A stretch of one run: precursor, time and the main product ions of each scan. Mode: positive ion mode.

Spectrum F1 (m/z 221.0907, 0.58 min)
m/z | Relative intensity
86.0902 | 10
94.0639 | 17
107.0471 | 67
115.0506 | 12
130.0632 | 82
132.0427 | 75
133.0448 | 10
133.1031 | 8
136.0758 | 27
140.0497 | 10
157.0730 | 12
158.0585 | 32
159.0564 | 12
161.0807 | 8
175.0861 | 100
176.0817 | 25
202.8478 | 8
221.0874 | 62

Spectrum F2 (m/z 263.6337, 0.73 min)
m/z | Relative intensity
84.0431 | 88
84.0754 | 5
86.0956 | 21
102.0542 | 4
110.0697 | 100
111.0731 | 6
141.0657 | 15
143.1150 | 9
157.1318 | 5
166.0588 | 4
169.0595 | 6
178.1300 | 4
199.1125 | 8
210.1060 | 13
227.1135 | 43
228.1221 | 7
232.1188 | 7
251.1493 | 13

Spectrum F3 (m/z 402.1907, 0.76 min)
m/z | Relative intensity
84.0431 | 23
84.0788 | 69
102.0534 | 37
129.1003 | 20
130.0467 | 18
136.0732 | 100
148.0586 | 61
155.0828 | 11
187.1059 | 17
217.0845 | 18
235.0925 | 52
239.1007 | 18
244.1312 | 12
258.1470 | 11
299.1333 | 34
332.1447 | 27
373.1752 | 17
393.1837 | 19

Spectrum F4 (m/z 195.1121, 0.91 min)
m/z | Relative intensity
83.0640 | 6
98.0581 | 20
107.0606 | 5
121.0779 | 5
135.0379 | 2
147.9459 | 2
154.0790 | 4
158.0605 | 2
169.1309 | 3
170.0587 | 10
170.9748 | 3
195.1103 | 100

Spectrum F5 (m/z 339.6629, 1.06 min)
m/z | Relative intensity
86.0586 | 30
102.0515 | 5
113.0680 | 5
120.0794 | 100
121.0843 | 7
143.0831 | 5
155.0813 | 9
158.0886 | 6
159.0842 | 5
169.0970 | 5
171.0731 | 4
171.1118 | 26
172.1194 | 4
175.1188 | 12
177.1002 | 46
178.1085 | 5
205.0985 | 5
238.1199 | 12

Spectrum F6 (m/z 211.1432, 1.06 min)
m/z | Relative intensity
84.9561 | 5
86.0947 | 18
96.0812 | 6
97.0728 | 7
104.0512 | 4
112.0834 | 6
114.0530 | 4
119.0463 | 5
125.9883 | 6
136.0909 | 4
137.9100 | 6
138.1218 | 4
143.9994 | 7
153.0672 | 5
171.1072 | 11
188.0858 | 5
206.0285 | 5
211.1405 | 100

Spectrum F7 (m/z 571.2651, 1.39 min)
m/z | Relative intensity
112.0888 | 5
127.0849 | 7
128.0913 | 4
137.0712 | 4
152.0791 | 4
155.0814 | 5
158.0914 | 5
167.0798 | 27
175.1152 | 4
187.0992 | 13
188.1060 | 5
255.1484 | 5
268.0910 | 4
286.1067 | 8
312.1678 | 7
367.1584 | 6
440.2495 | 4
571.2659 | 100

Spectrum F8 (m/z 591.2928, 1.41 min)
m/z | Relative intensity
110.0702 | 24
129.1025 | 5
148.0569 | 5
178.1338 | 19
223.1532 | 15
240.1332 | 6
251.1480 | 12
332.1454 | 31
333.1489 | 12
425.2145 | 10
425.7209 | 5
431.2059 | 5
464.2140 | 5
474.2567 | 7
517.7676 | 10
518.2650 | 7
582.7952 | 6
591.2930 | 100

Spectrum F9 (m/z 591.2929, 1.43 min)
m/z | Relative intensity
101.0649 | 4
110.0688 | 27
129.1012 | 9
178.1310 | 21
187.1100 | 6
223.1536 | 25
235.0901 | 5
239.1474 | 7
251.1504 | 15
332.1464 | 28
334.1523 | 5
361.2003 | 11
380.2115 | 5
424.7136 | 7
425.2216 | 5
474.2508 | 7
582.2849 | 7
591.2922 | 100

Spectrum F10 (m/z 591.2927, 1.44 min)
m/z | Relative intensity
110.0696 | 24
116.0668 | 6
129.0987 | 10
148.0579 | 7
178.1332 | 25
223.1068 | 5
223.1554 | 33
235.0919 | 5
240.1333 | 9
332.1452 | 37
361.1970 | 7
362.2000 | 7
379.2078 | 4
425.7202 | 5
474.2514 | 13
582.2877 | 6
582.7880 | 7
591.2912 | 100

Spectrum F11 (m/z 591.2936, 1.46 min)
m/z | Relative intensity
110.0701 | 26
129.0986 | 11
138.0507 | 8
178.1345 | 8
223.1535 | 39
240.1328 | 8
251.1502 | 14
332.1447 | 52
333.1505 | 9
335.0889 | 6
343.1868 | 6
363.0886 | 6
424.7098 | 9
460.2609 | 7
474.2526 | 8
475.2527 | 7
589.2805 | 8
591.2899 | 100

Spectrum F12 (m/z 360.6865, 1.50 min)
m/z | Relative intensity
84.0831 | 30
110.0686 | 88
116.0688 | 83
120.0822 | 12
129.0999 | 39
136.0707 | 8
143.0717 | 10
176.1180 | 29
185.0536 | 8
226.1174 | 18
231.1211 | 8
235.1079 | 12
240.9709 | 8
283.0865 | 8
289.1614 | 13
312.1616 | 14
333.0492 | 11
360.6876 | 100

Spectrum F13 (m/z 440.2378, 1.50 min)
m/z | Relative intensity
86.0580 | 20
86.0949 | 31
127.0843 | 86
143.0874 | 19
155.0818 | 100
183.1530 | 22
193.0581 | 12
227.1044 | 19
239.0993 | 21
250.1548 | 12
255.1431 | 11
278.1481 | 23
325.1549 | 12
326.1335 | 12
350.1946 | 23
411.7294 | 21
426.2178 | 14
440.2375 | 13

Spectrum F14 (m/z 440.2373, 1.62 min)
m/z | Relative intensity
86.0580 | 24
86.0942 | 25
127.0860 | 83
143.0798 | 21
155.0813 | 100
156.0814 | 13
171.0755 | 16
176.1164 | 11
199.1084 | 11
244.1273 | 15
255.1463 | 18
268.1616 | 17
269.1580 | 15
278.1457 | 14
324.1471 | 10
325.1868 | 15
411.7245 | 22
440.2384 | 14

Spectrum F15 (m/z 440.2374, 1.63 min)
m/z | Relative intensity
86.0941 | 30
127.0849 | 67
143.0811 | 17
155.0806 | 100
156.0840 | 11
159.0777 | 9
175.1188 | 12
183.1440 | 13
211.1440 | 8
212.0956 | 19
240.1688 | 18
246.1402 | 11
256.1485 | 9
268.1663 | 11
278.1477 | 25
312.1641 | 10
325.1838 | 17
411.7261 | 18

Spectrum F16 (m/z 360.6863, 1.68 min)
m/z | Relative intensity
84.0788 | 34
86.0941 | 12
110.0693 | 69
116.0687 | 100
117.0734 | 10
129.1007 | 32
130.1073 | 6
176.1161 | 13
226.1203 | 11
234.1216 | 7
235.1174 | 11
251.1500 | 12
253.1286 | 7
289.1566 | 50
303.1535 | 23
351.6781 | 8
355.1611 | 11
360.6870 | 88

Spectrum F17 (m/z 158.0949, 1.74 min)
m/z | Relative intensity
74.9322 | 3
86.0957 | 7
93.0565 | 3
104.0594 | 3
113.9519 | 3
116.9710 | 5
117.9337 | 3
118.9460 | 2
124.9516 | 3
125.0006 | 5
128.0400 | 3
130.0588 | 5
131.0687 | 4
141.0618 | 4
141.9597 | 4
143.0692 | 19
148.0431 | 4
158.0949 | 100

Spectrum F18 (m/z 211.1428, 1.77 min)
m/z | Relative intensity
84.9580 | 9
96.0764 | 6
98.0572 | 11
104.0003 | 6
114.0891 | 7
120.0780 | 5
125.9594 | 5
130.1040 | 5
138.1278 | 10
151.0226 | 3
153.1364 | 9
154.0668 | 11
155.1560 | 10
161.1104 | 6
167.1486 | 9
185.1658 | 8
211.1415 | 100

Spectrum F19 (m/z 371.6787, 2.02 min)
m/z | Relative intensity
76.0347 | 7
91.0561 | 11
99.0547 | 5
136.0746 | 100
137.0769 | 11
157.1060 | 9
180.0948 | 5
186.1313 | 6
195.1204 | 7
233.1228 | 6
239.1016 | 10
249.1742 | 5
254.1407 | 6
281.1323 | 5
301.1672 | 7
315.1585 | 5
320.1748 | 15
322.1638 | 5

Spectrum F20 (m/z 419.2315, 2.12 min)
m/z | Relative intensity
86.0946 | 100
110.0699 | 77
116.0707 | 32
120.0794 | 38
127.0865 | 52
129.0997 | 80
136.0736 | 33
143.1155 | 23
155.0800 | 69
172.1146 | 20
187.1065 | 94
197.0975 | 22
244.1278 | 75
247.1111 | 40
326.1796 | 26
352.1926 | 21
374.7080 | 32
416.2226 | 24

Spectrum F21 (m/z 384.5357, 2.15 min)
m/z | Relative intensity
84.0431 | 30
86.0946 | 21
101.0696 | 25
110.0689 | 100
155.0905 | 30
207.1192 | 13
217.1168 | 32
235.1191 | 14
249.0982 | 14
259.1368 | 10
266.1243 | 28
270.8144 | 14
286.1731 | 23
296.1607 | 16
314.1687 | 15
315.1495 | 37
363.1767 | 69
363.6778 | 24

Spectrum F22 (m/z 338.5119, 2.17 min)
m/z | Relative intensity
84.0792 | 41
104.0516 | 12
110.0699 | 100
120.0792 | 21
129.1007 | 26
130.0853 | 14
147.1116 | 20
217.1315 | 12
226.1269 | 20
226.1487 | 8
240.1259 | 11
244.1641 | 85
245.1292 | 9
245.1656 | 9
266.1590 | 12
274.1512 | 9
298.1535 | 9
312.1512 | 13

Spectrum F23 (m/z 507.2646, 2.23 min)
m/z | Relative intensity
84.0433 | 4
84.0783 | 8
86.0585 | 5
86.0949 | 5
110.0706 | 43
120.0782 | 6
129.0991 | 8
136.0754 | 7
143.0825 | 6
147.1122 | 8
217.1322 | 4
244.1632 | 34
245.1674 | 5
266.1615 | 11
420.2211 | 5
434.2177 | 4
443.2302 | 6
507.2657 | 100

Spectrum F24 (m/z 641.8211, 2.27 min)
m/z | Relative intensity
101.0711 | 11
110.0692 | 24
155.0894 | 11
166.0600 | 20
217.1166 | 52
235.1182 | 25
252.0818 | 10
266.1219 | 15
269.1029 | 33
314.1694 | 100
315.1723 | 13
363.1780 | 14
397.1646 | 29
485.2364 | 22
485.7354 | 11
533.7663 | 13
534.2630 | 11
641.8196 | 60

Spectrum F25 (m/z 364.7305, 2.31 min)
m/z | Relative intensity
84.0790 | 87
85.0815 | 7
86.0949 | 100
110.0695 | 17
116.0690 | 9
120.0776 | 15
129.1009 | 64
136.0738 | 26
141.1003 | 15
155.1157 | 7
197.1635 | 15
228.1871 | 8
242.1815 | 8
244.1643 | 7
276.2172 | 20
284.7314 | 12
313.6800 | 10
346.6894 | 14

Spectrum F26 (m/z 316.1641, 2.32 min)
m/z | Relative intensity
86.0950 | 8
104.0512 | 19
112.0857 | 15
129.1010 | 5
141.1014 | 6
183.1228 | 16
183.1461 | 6
188.0925 | 17
195.0747 | 7
200.1488 | 16
213.0874 | 14
227.1137 | 6
229.1524 | 31
230.1567 | 5
255.1069 | 8
272.1341 | 100
273.1371 | 10
292.1621 | 5

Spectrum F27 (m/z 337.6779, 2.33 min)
m/z | Relative intensity
84.0433 | 7
84.0798 | 4
86.0946 | 4
110.0696 | 5
120.0795 | 5
129.1011 | 4
130.0484 | 19
136.0740 | 17
143.1163 | 81
144.1201 | 6
147.0754 | 25
171.1115 | 17
227.1015 | 10
233.1283 | 20
244.1271 | 100
245.1307 | 10
261.1218 | 13
268.1621 | 4

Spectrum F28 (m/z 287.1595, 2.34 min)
m/z | Relative intensity
86.0949 | 3
98.0592 | 4
112.0858 | 19
113.0686 | 5
116.0690 | 100
117.0717 | 6
120.0797 | 14
127.0838 | 12
142.0958 | 32
155.0804 | 9
156.0933 | 5
157.1069 | 5
169.1070 | 15
186.1334 | 24
197.1006 | 7
214.1283 | 73
215.1306 | 7
217.1349 | 3

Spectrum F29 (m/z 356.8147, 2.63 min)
m/z | Relative intensity
86.1204 | 25
120.1139 | 13
141.1421 | 11
152.1248 | 15
153.1454 | 24
155.1502 | 31
169.1519 | 20
180.1321 | 7
183.1748 | 13
183.2015 | 8
197.1589 | 6
199.2372 | 20
212.2119 | 11
223.1832 | 8
227.2401 | 10
229.2201 | 100
230.2221 | 9
240.2139 | 28

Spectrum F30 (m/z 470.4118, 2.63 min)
m/z | Relative intensity
84.1031 | 5
86.1193 | 11
112.1188 | 4
116.1023 | 6
120.1151 | 12
127.1225 | 10
155.1252 | 17
169.1829 | 5
211.2069 | 4
217.1965 | 10
229.2205 | 100
230.2242 | 11
245.1989 | 5
342.3025 | 13
390.8394 | 4
404.8430 | 12
405.3429 | 5
410.3687 | 5

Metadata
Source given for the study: Homo sapiens
Instrument: maXis
Preparation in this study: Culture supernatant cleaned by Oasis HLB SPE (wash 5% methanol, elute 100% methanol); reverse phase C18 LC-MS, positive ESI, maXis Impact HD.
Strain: Bacteroides fragilis CL07T00C01
Method: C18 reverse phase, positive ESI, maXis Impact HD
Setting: anaerobic
Medium: brain heart infusion broth
Material: culture supernatant
Extract: SPE, 100% methanol elution
Project: HMP cultures full set
